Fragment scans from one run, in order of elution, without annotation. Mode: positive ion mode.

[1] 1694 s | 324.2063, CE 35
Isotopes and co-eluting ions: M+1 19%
212.0976	28
268.1516	999

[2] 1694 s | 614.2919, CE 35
223.2820	56
233.2324	93
389.0417	158
485.7938	92
525.4973	211
536.7813	265
541.1848	77
558.9125	249
567.1458	92
567.9534	687
570.4770	102
573.0599	999
576.0389	213
577.9483	152
593.0152	220
594.0300	371
595.6704	761
596.6037	434

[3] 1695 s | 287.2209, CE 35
114.9693	34
123.0918	55
124.9890	130
160.9931	61
163.0863	47
174.8788	62
180.8521	20
183.0909	31
186.8387	138
188.9859	78
189.9969	22
194.8990	25
199.0446	112
200.9742	110
211.0517	43
222.7443	45
224.9578	307
228.1591	33
242.1369	68
243.9770	36
245.0150	199
245.9389	824
249.7453	51
250.9202	40
254.9667	28
261.1171	93
266.1279	64
269.0267	999
269.9306	230
270.9493	47
271.9818	51
274.1151	40

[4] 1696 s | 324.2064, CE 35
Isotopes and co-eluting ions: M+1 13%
212.1060	34
268.1740	999

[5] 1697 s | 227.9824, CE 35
186.9491	999

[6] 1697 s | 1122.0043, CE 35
339.8998	21
555.1096	24
655.9449	34
665.8089	48
729.4609	46
754.1436	59
766.0955	103
778.0059	102
779.0971	66
878.1586	200
879.0431	52
890.1373	293
891.2722	40
899.4460	63
990.0981	999
991.2427	46
1080.0468	21

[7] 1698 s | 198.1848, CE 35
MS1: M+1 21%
67.0435	100
69.0091	438
71.0278	68
71.9987	177
79.0953	185
81.0452	460
82.9307	999
83.9757	29
85.0163	40
85.8912	150
88.0480	43
91.0953	28
92.9722	521
94.9750	466
96.0166	69
97.0420	903
100.1352	299
107.0826	553
109.0448	82
109.9908	48
111.0871	465
114.0025	263
121.0881	410
123.1077	88
125.1381	165
128.0600	236
135.0826	136
138.0888	65
141.9861	78
154.1261	32
156.0647	134
156.9317	462
163.1375	128
170.1038	27
180.1578	386
181.1493	93

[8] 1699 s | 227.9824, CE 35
186.9491	999

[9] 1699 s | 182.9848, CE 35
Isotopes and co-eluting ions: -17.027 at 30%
139.0147	21
141.8600	999
165.0729	20

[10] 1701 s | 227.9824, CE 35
186.8842	999
210.0628	20

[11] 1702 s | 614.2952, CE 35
464.4521	102
467.9490	321
482.2272	159
509.3924	242
513.9226	403
525.1680	150
540.8257	102
568.0468	618
569.7680	171
572.9704	261
577.7629	61
584.7892	491
585.8354	130
589.6525	263
595.5050	999
596.8491	232
597.7552	68

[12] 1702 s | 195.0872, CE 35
89.0063	154
106.8980	24
110.0398	29
133.0823	165
138.0249	999
151.1458	66
153.8748	31
163.1080	21
177.0523	174

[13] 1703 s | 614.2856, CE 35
450.1470	197
463.6844	83
521.3760	633
522.0727	247
540.9304	944
544.7336	162
545.6273	120
550.9168	226
554.6050	204
557.7188	143
568.0130	707
570.4345	500
572.9553	895
578.0566	410
595.9464	999

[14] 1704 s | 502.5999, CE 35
155.0260	82
341.3268	403
407.0633	824
415.3576	140
443.1041	999
460.9065	688
465.8262	191
475.1882	156
483.5019	197
484.2961	987

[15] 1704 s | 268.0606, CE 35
210.1769	29
212.0836	999
223.2341	22
226.2784	44
226.9613	148
249.9142	100
252.1507	34

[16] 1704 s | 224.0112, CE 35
125.1124	26
153.1731	139
165.0896	27
179.7786	100
180.9079	51
182.9023	999
188.0739	31
194.1095	39
200.8902	64
203.0078	34
203.9650	23
205.1684	61
206.0359	71
207.0940	493
208.0592	200
208.9026	55
210.2206	24
214.0596	37

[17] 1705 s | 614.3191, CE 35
477.7717	136
482.5059	88
520.7298	79
521.4424	328
526.9734	907
533.6765	57
554.8373	214
568.6654	159
569.5442	48
570.4892	309
572.9930	128
577.1006	309
577.9559	136
587.8882	115
589.3741	118
594.4322	75
596.2161	999
596.9909	447
598.0442	211
599.3467	85

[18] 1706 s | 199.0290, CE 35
67.0255	57
68.9821	241
70.9502	75
72.0824	113
78.9783	114
81.0227	229
81.9234	38
83.0512	463
84.0680	55
85.9667	86
92.9871	203
94.9833	273
96.9158	492
97.9610	28
100.0226	150
106.9998	345
108.0590	32
109.0660	90
110.0578	70
111.0564	279
114.0415	184
121.0219	263
122.0513	46
123.1656	59
124.0095	41
125.0422	74
128.0623	159
135.1356	62
139.0880	55
142.1514	36
156.0537	63
158.0032	999
163.0343	49
171.0506	47
180.1782	111
181.0461	131

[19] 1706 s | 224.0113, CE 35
123.9812	22
152.1309	200
153.1326	256
164.9513	73
167.1388	64
179.0498	20
182.8815	999
196.0020	101
200.8323	59
204.1521	53
205.1261	87
206.0719	61
207.1574	268
208.1459	277
210.1921	43

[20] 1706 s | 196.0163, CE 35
88.9704	34
110.1247	50
132.8727	92
134.0745	23
138.0090	999
139.0895	156
151.0492	78
151.9866	82
154.8536	637
163.1510	24
166.1850	24
177.9938	116

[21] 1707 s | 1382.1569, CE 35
1310.4797	454
1336.0870	999

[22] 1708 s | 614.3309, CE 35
399.3804	513
473.6907	210
514.6060	231
551.0081	451
553.0045	451
568.1556	779
572.8613	271
576.4201	420
577.6690	999
585.6127	936
595.6027	412
596.7833	511
599.0297	147

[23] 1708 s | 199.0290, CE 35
67.0060	79
69.0020	203
72.0428	71
78.9951	103
81.0310	186
81.9898	25
83.0525	334
83.9508	44
85.0409	34
86.0422	86
93.0279	147
94.9581	191
97.0686	416
98.0597	27
100.0277	105
107.0273	219
109.0159	47
110.1419	35
111.0746	247
114.0383	109
121.0111	235
122.0152	34
122.9534	22
124.1628	31
125.0887	83
126.1080	25
128.1479	95
135.1634	46
139.0749	44
142.0684	46
153.0739	23
157.8607	999
163.0540	66
171.0444	27
180.0460	96
180.9894	121

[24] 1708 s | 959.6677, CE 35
879.2508	429
914.0922	999
941.8873	260

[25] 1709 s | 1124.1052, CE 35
890.7665	272
972.0039	367
991.4778	999
992.1843	455
999.8154	158
1015.8503	725
1106.4067	263

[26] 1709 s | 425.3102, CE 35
231.0369	379
233.0224	244
239.2903	58
251.3173	147
259.2700	339
268.9337	181
279.1582	112
291.3351	43
309.1623	80
325.6678	568
329.0991	96
332.8543	251
337.4045	63
358.9865	377
359.7965	226
364.0504	69
365.1279	121
366.9256	265
368.7811	252
379.3741	434
380.9684	53
383.8121	999
389.2265	371
396.8124	131
406.8196	982
409.8452	154
410.7503	206

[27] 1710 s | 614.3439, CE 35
393.1738	89
414.1826	166
509.7567	112
551.9525	172
556.8271	138
567.7496	999
568.3546	234
571.4459	266
572.8118	508
576.9988	185
584.6850	195
595.6311	939

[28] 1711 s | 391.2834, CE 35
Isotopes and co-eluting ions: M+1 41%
114.0244	53
149.0427	999
149.9960	435
166.9350	429
168.0570	178
199.9850	31
246.0794	26
258.9056	33
260.8895	148
279.1758	84
280.2929	165
346.1288	118
347.2971	66
350.8903	88
364.8138	27
367.0388	96
368.4329	29
369.1147	45
374.0831	104
375.0260	89
375.7728	30
380.7626	22

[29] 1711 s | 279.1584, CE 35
145.0150	21
149.0392	394
166.9362	556
201.0767	67
204.9857	999
233.0511	38
237.8116	538
243.2256	70
251.2896	47
260.9614	297

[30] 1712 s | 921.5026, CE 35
320.8721	160
679.4553	171
790.0215	999
876.0247	263
905.5019	138
912.2590	233

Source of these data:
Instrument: LTQ-FT (Thermo Fisher Scientific)
Run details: blank or medium control
Dataset: LC-MS analysis of parsley
